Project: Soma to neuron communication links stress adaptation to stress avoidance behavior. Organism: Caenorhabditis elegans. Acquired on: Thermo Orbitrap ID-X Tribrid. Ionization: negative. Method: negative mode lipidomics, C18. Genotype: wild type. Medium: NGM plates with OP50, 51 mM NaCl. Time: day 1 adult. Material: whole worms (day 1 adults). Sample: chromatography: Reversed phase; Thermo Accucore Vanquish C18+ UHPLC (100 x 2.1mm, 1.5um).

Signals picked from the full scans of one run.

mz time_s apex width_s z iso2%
848.5409 817 1.3e5 9 1 -
723.5197 817 1.3e5 11 - -
699.5197 819 4.5e5 9 1 -
713.2880 819 2.4e5 6 1 -
710.3135 819 2.2e5 8 1 -
259.0820 819 1.3e5 331 - -
471.2958 819 4.9e4 18 - -
566.5147 820 1.5e5 9 1 -
952.6243 820 1.1e5 9 1 -
776.5800 820 1.0e5 8 - -
289.9925 820 4.6e4 20 - -
626.5361 822 3.6e5 9 1 -
453.4308 822 6.1e4 8 - -
762.5431 824 3.1e5 11 1 -
964.6240 824 1.5e5 8 1 -
774.5434 825 3.1e5 9 1 18
712.5257 825 9.2e4 14 - -
589.3226 825 5.2e4 113 - -
393.1762 825 4.8e4 11 - -
661.5044 827 2.5e5 9 1 -
477.2337 827 1.9e5 674 - -
529.2650 827 6.5e4 30 - -
453.3582 827 5.5e4 24 - -
507.2443 827 5.5e4 75 - -
520.2841 827 5.0e4 69 - -
439.3061 827 4.9e4 23 - -
497.3843 827 4.8e4 37 - -
690.5072 828 4.4e5 9 1 -
830.5306 828 4.1e5 9 1 -
748.4835 828 1.7e5 8 - -
748.5631 828 1.7e5 6 - -
701.5292 828 8.5e4 26 - -
688.5286 828 7.6e4 8 - -
575.3434 828 6.5e4 64 - -
290.1325 828 5.1e4 38 - -
1498.0634 830 3.0e5 8 1 -
711.5199 830 1.3e5 14 - -
738.5446 830 9.7e4 8 - -
939.6639 830 9.1e4 8 - -
297.0977 830 5.3e4 56 - -
469.3166 830 5.3e4 122 - -
411.2383 830 5.0e4 18 - -
258.1062 830 5.0e4 140 - -
437.2387 830 4.7e4 41 - -
1466.0584 831 1.9e5 8 1 -
403.2332 831 1.5e5 572 - -
369.2278 831 6.5e4 50 - -
409.3318 831 5.8e4 17 - -
629.4994 833 3.4e5 8 1 -
1492.0739 833 1.5e5 8 1 -
383.1706 833 7.6e4 108 - -
799.5290 833 6.9e4 17 - -
281.1029 833 5.3e4 56 - -
545.4571 834 2.4e5 11 1 -
515.3221 834 6.9e4 65 - -
485.3115 834 6.3e4 113 - -
257.2120 834 5.0e4 107 - -
1460.0694 836 3.8e5 9 1 46
401.2176 836 1.8e5 699 - -
519.2807 836 1.4e5 209 - -
742.4947 836 1.4e5 9 - -
471.3323 836 5.5e4 64 - -
455.3737 836 5.2e4 59 - -
399.3111 836 4.7e4 23 - -
309.2796 836 4.7e4 15 - -
1486.0852 837 3.7e5 8 1 43
774.5649 837 2.1e5 9 - -
1490.1167 837 1.5e5 11 1 48
1434.0540 837 1.1e5 9 1 -
418.2159 837 8.0e4 73 - -
716.4814 837 7.2e4 11 - -
499.2907 837 6.9e4 35 - -
513.3063 837 5.7e4 62 - -
794.5688 837 5.6e4 9 - -
325.3110 837 5.6e4 238 - -
477.3065 837 5.1e4 8 - -
420.2316 837 4.9e4 32 - -
513.2700 837 4.9e4 29 - -
411.2746 837 4.6e4 23 - -
772.5485 839 3.4e5 8 1 -
824.5410 839 3.2e5 14 1 -
727.4095 839 3.0e5 14 1 23
673.5039 839 2.4e5 8 1 -
798.5252 839 1.4e5 17 - -
713.5568 839 1.2e5 6 - -
798.5632 839 1.1e5 11 1 -
623.4888 839 8.1e4 23 - -
463.2544 839 7.7e4 151 - -
455.3373 839 7.0e4 155 - -
791.4067 839 5.0e4 11 - -
513.3427 839 5.0e4 21 - -
376.1689 839 4.8e4 43 - -
409.2955 839 4.5e4 38 - -
302.1651 840 2.5e5 14 1 -
803.6270 840 2.1e5 11 1 -
914.6091 840 9.3e4 17 1 -
455.3010 840 5.6e4 47 - -
762.5431 842 9.2e4 15 - -
469.2801 842 5.4e4 15 - -
802.5590 842 5.1e4 9 - -
796.5852 843 1.1e5 6 - -
445.2802 843 6.2e4 248 - -
598.5412 845 1.4e5 8 - -
830.5908 845 8.5e4 9 - -
812.5798 845 7.7e4 9 - -
280.2361 845 5.7e4 40 - -
926.6087 846 2.6e5 11 1 -
836.6568 846 7.8e4 8 - -
847.5808 846 7.1e4 9 - -
787.5955 846 6.1e4 8 - -
712.5273 848 1.0e5 9 - -
367.2485 848 6.0e4 152 - -
736.5277 849 3.3e5 14 1 -
615.5198 849 2.6e5 8 1 -
738.5446 849 1.8e5 9 1 -
776.5588 849 6.5e4 6 - -
704.5226 851 3.1e5 9 1 -
808.5844 851 1.5e5 9 1 -
649.5045 851 8.4e4 8 - -
792.5534 851 7.4e4 9 - -
715.5273 852 1.1e5 8 - -
683.5821 852 8.8e4 6 - -
832.5466 854 2.1e5 8 1 -
848.5405 854 1.2e5 6 - -
290.1323 854 4.8e4 43 - -
915.6403 855 2.1e5 11 1 -
597.4914 855 9.0e4 8 - -
782.5570 857 3.8e5 17 1 -
804.5535 857 9.0e4 6 - -
806.5909 857 8.9e4 9 - -
621.4727 857 6.3e4 8 - -
819.6222 857 4.6e4 8 - -
816.6190 858 2.2e5 11 1 -
697.5615 858 1.5e5 8 - -
671.5823 858 8.5e4 6 - -
467.3737 858 5.9e4 119 - -
1492.1515 858 5.8e4 6 - -
800.5796 860 2.7e5 9 1 -
688.5723 860 1.2e5 6 1 -
798.5260 860 1.2e5 9 - -
537.3457 860 6.1e4 32 - -
563.2705 860 5.3e4 49 - -
685.5621 862 4.6e5 8 1 -
675.5328 862 2.9e5 8 1 45
369.2642 862 1.0e5 171 - -
789.5641 862 6.5e4 6 - -
850.5558 862 6.3e4 11 - -
346.1584 862 5.6e4 88 - -
469.2437 862 5.4e4 27 - -
411.2020 862 5.4e4 35 - -
565.2860 862 4.8e4 23 - -
661.5043 863 3.5e5 14 1 -
699.6173 863 2.9e5 8 - -
761.5926 863 2.1e5 9 1 -
774.5642 863 1.9e5 9 1 -
682.5617 863 1.5e5 8 - -
373.2227 863 9.3e4 126 - -
395.1917 863 6.6e4 18 - -
389.1448 863 5.8e4 46 - -
481.2283 863 5.0e4 9 - -
682.5043 865 1.3e5 6 - -
314.0097 865 6.4e4 108 - -
698.5921 865 5.9e4 6 - -
476.2577 865 5.0e4 36 - -
415.1603 865 5.0e4 76 - -
411.2382 865 4.9e4 29 - -
896.6370 866 4.2e5 9 1 -
764.5589 866 3.0e5 8 1 -
685.5042 866 2.2e5 9 - -
854.6265 866 1.7e5 8 - -
675.4753 866 1.4e5 8 1 -
761.5348 866 1.2e5 8 - -
493.4620 866 1.2e5 15 - -
427.3060 866 9.6e4 132 - -
862.5571 866 9.4e4 6 - -
940.6246 866 9.3e4 15 1 -
465.2337 866 8.2e4 35 - -
519.2443 866 7.4e4 61 - -
337.2362 866 4.6e4 27 - -
702.4947 868 2.8e5 11 1 -
642.5673 868 2.2e5 8 1 -
686.5112 868 2.2e5 9 - -
313.0783 868 1.8e5 8 - -
806.5310 868 1.1e5 8 - -
365.2669 868 7.5e4 37 - -
397.2955 868 5.6e4 53 - -
409.3318 868 5.4e4 50 - -
340.2934 868 5.4e4 78 - -
353.3056 868 4.8e4 26 - -
415.3060 868 4.6e4 49 - -
517.2285 868 4.5e4 38 - -
770.5695 869 2.4e5 9 1 -
274.1011 869 5.4e4 125 - -
473.2022 869 5.2e4 81 - -
358.1947 869 5.1e4 32 - -
427.3424 869 5.0e4 53 - -
331.2125 869 4.9e4 44 - -
294.1789 869 4.8e4 15 - -
738.5435 871 3.7e5 11 1 -
908.6370 871 1.0e5 9 1 -
311.1134 871 5.2e4 225 - -
531.2442 871 5.2e4 43 - -
327.1083 871 4.7e4 11 - -
824.5411 872 4.0e5 9 1 -
754.5378 872 3.3e5 8 1 -
1486.0848 872 3.2e5 6 1 -
389.2176 872 1.2e5 694 - -
318.1637 872 7.9e4 210 - -
794.5312 872 6.7e4 9 - -
300.1531 872 5.9e4 46 - -
393.2125 872 5.3e4 15 - -
559.3484 872 5.0e4 27 - -
471.2958 872 4.8e4 35 - -
758.5693 874 4.7e5 9 1 13
762.5429 874 3.6e5 9 1 -
727.5473 874 3.3e5 9 1 -
649.5044 874 8.7e4 15 - -
499.2908 874 6.9e4 26 - -
390.1846 874 6.7e4 70 - -
388.2053 874 6.3e4 163 - -
543.2806 874 5.1e4 9 - -
437.2388 874 5.0e4 11 - -
483.3321 874 4.7e4 27 - -
373.2591 874 4.6e4 29 - -
455.3738 874 4.6e4 18 - -
1474.0849 875 3.2e5 6 1 36
674.5120 875 2.6e5 9 - -
848.6448 875 1.9e5 8 - -
345.1186 875 5.8e4 11 - -
1462.0849 877 4.0e5 8 1 -
842.6266 877 1.7e5 9 1 -
761.5694 877 1.4e5 8 - -
623.4889 877 1.2e5 15 - -
473.2746 877 1.1e5 15 - -
301.0927 877 7.0e4 91 - -
519.3170 877 6.5e4 122 - -
551.2704 877 6.0e4 46 - -
589.3225 877 5.0e4 14 - -
577.2860 877 4.5e4 15 - -
776.5589 878 1.0e5 6 - -
513.2700 878 5.3e4 11 - -
323.1498 878 5.2e4 190 - -
830.6264 880 1.8e5 6 1 -
882.6207 880 8.5e4 6 - -
772.5846 880 7.7e4 8 - -
1482.0903 880 6.1e4 6 - -
499.3270 880 5.2e4 29 - -
267.1600 880 5.1e4 108 - -
832.5485 881 1.1e5 8 1 -
413.2904 881 7.5e4 308 - -
605.4783 883 4.4e5 9 1 -
784.5844 883 1.8e5 9 1 -
439.3788 883 5.4e4 40 - -
637.5043 884 2.9e5 6 1 -
844.6057 884 2.1e5 12 1 -
731.5696 884 1.6e5 8 1 -
920.6372 884 5.1e4 6 - -
780.5538 886 4.7e5 9 1 15
858.6652 886 1.0e5 8 - -
258.1425 886 5.9e4 81 - -
261.1705 886 5.5e4 29 - -
257.2120 886 5.3e4 29 - -
469.3165 886 5.3e4 21 - -
471.3323 886 4.8e4 20 - -
667.5511 887 8.8e4 8 - -
834.5770 887 5.8e4 11 - -
416.2003 887 4.5e4 18 - -
940.6240 889 3.6e5 15 1 22
642.5677 889 1.7e5 8 - -
740.5596 890 3.2e5 9 1 -
689.5306 890 1.4e5 8 - -
861.5964 890 1.0e5 14 - -
365.2670 890 7.9e4 27 - -
896.6373 890 7.7e4 6 - -
843.6556 890 7.4e4 6 - -
572.4316 892 3.1e5 8 1 -
682.5984 892 2.4e5 9 1 -
828.6109 892 1.1e5 8 - -
641.5551 892 8.8e4 12 - -
885.6404 892 5.7e4 18 - -
704.5229 894 3.4e5 8 1 -
844.5458 894 1.2e5 6 - -
796.5460 894 9.4e4 8 - -
580.5304 894 8.6e4 11 - -
305.1239 894 5.6e4 35 - -
288.9978 895 1.2e5 82 - -
677.5288 895 1.1e5 15 - -
800.5797 895 6.8e4 8 - -
674.5123 897 3.0e5 8 - -
758.5598 897 3.0e5 14 - -
640.5517 897 2.1e5 14 - -
812.5789 897 1.1e5 8 1 -
1462.0852 897 8.1e4 6 1 -
839.5600 897 7.2e4 6 - -
854.6262 897 6.8e4 6 - -
812.5414 898 2.4e5 11 1 -
776.5789 898 1.5e5 8 1 -
874.5565 898 1.2e5 8 - -
598.5161 898 9.5e4 6 - -
573.2912 898 5.5e4 90 - -
820.6059 900 3.8e5 9 1 -
847.6528 900 2.4e5 9 1 40
808.5464 900 1.4e5 8 - -
816.5749 900 1.1e5 8 - -
649.5038 900 1.0e5 8 - -
1459.0934 900 8.8e4 6 - -
289.9981 900 5.1e4 24 - -
416.2366 900 4.9e4 46 - -
474.2860 901 6.2e4 93 - -
573.3275 901 5.7e4 34 - -
334.1586 901 5.6e4 171 - -
672.5779 903 4.0e5 8 1 -
612.5565 903 1.9e5 9 1 -
850.5567 903 1.9e5 9 1 -
611.4887 903 8.9e4 12 - -
295.2276 903 7.3e4 649 - -
589.3227 903 6.0e4 47 - -
358.1948 903 5.7e4 41 - -
543.2807 903 4.8e4 21 - -
748.3852 904 2.3e5 8 - -
690.4944 904 1.0e5 8 - -
435.2595 904 7.0e4 40 - -
513.2701 904 6.2e4 18 - -
637.5044 906 2.7e5 14 - -
899.6453 906 1.6e5 11 1 -
716.5686 906 7.8e4 8 - -
257.2395 906 5.3e4 132 - -
776.5586 907 1.4e5 8 - -
966.6400 907 9.8e4 6 - -
745.5377 907 9.8e4 6 - -
782.5310 907 7.0e4 9 - -
330.1637 907 6.3e4 151 - -
591.3384 907 5.2e4 26 - -
314.0098 907 5.2e4 8 - -
851.6749 909 1.9e5 8 - -
843.6915 909 1.7e5 6 - -
896.6370 909 1.6e5 8 - -
871.6501 909 1.2e5 6 - -
487.2544 909 1.2e5 120 - -
395.3890 909 9.4e4 9 - -
719.3137 909 7.9e4 26 - -
931.6667 909 7.5e4 15 - -
832.5464 910 3.1e5 8 1 -
774.5646 910 8.7e4 6 - -
499.2910 910 4.5e4 15 - -
663.5200 912 2.4e5 9 - -
797.6113 912 1.9e5 8 - -
769.5798 912 1.5e5 8 - -
701.5931 912 9.0e4 6 - -
465.2336 912 7.2e4 24 - -
575.3433 912 6.8e4 122 - -
551.2706 912 5.3e4 18 - -
605.3175 912 5.2e4 23 - -
471.2959 912 4.8e4 62 - -
691.5642 913 3.4e5 8 1 -
780.5537 913 3.3e5 8 1 -
777.6237 913 1.7e5 6 - -
815.5697 913 1.7e5 6 - -
655.5870 913 1.7e5 6 - -
801.6448 913 1.6e5 6 - -
638.5078 913 1.2e5 15 - -
531.2807 913 1.0e5 58 - -
493.2651 913 9.5e4 35 - -
387.2383 913 8.0e4 202 - -
545.2599 913 6.9e4 163 - -
507.2444 913 5.6e4 94 - -
469.3166 913 5.5e4 21 - -
254.2204 913 5.2e4 18 - -
455.3010 913 5.1e4 52 - -
499.3269 913 5.1e4 24 - -
267.1600 913 4.7e4 18 - -
376.2053 913 4.6e4 38 - -
677.5313 915 1.0e5 6 - -
743.6053 915 9.0e4 6 - -
401.2904 915 6.2e4 26 - -
563.3071 915 5.0e4 33 - -
929.6561 916 3.0e5 14 1 -
814.5959 916 2.2e5 8 - -
704.5100 916 1.3e5 8 - -
815.5435 916 1.2e5 8 1 -
509.2600 916 7.2e4 50 - -
469.3530 916 5.9e4 99 - -
770.6130 918 4.1e5 8 1 -
820.6061 918 3.1e5 8 1 -
713.5930 918 2.4e5 8 - -
1488.0980 918 1.3e5 6 - -
833.6100 918 1.3e5 9 - -
341.2693 918 7.9e4 67 - -
297.0978 918 4.8e4 14 - -
838.5568 919 1.4e5 18 1 -
367.2486 919 7.7e4 97 - -
806.5902 919 7.5e4 6 - -
591.3019 919 7.4e4 170 - -
812.5416 921 1.2e5 8 - -
854.6261 921 9.9e4 6 - -
437.2388 921 5.6e4 17 - -
521.2599 921 5.1e4 53 - -
270.2518 921 4.6e4 12 - -
908.6372 922 2.6e5 8 1 -
887.6813 922 2.3e5 8 1 -
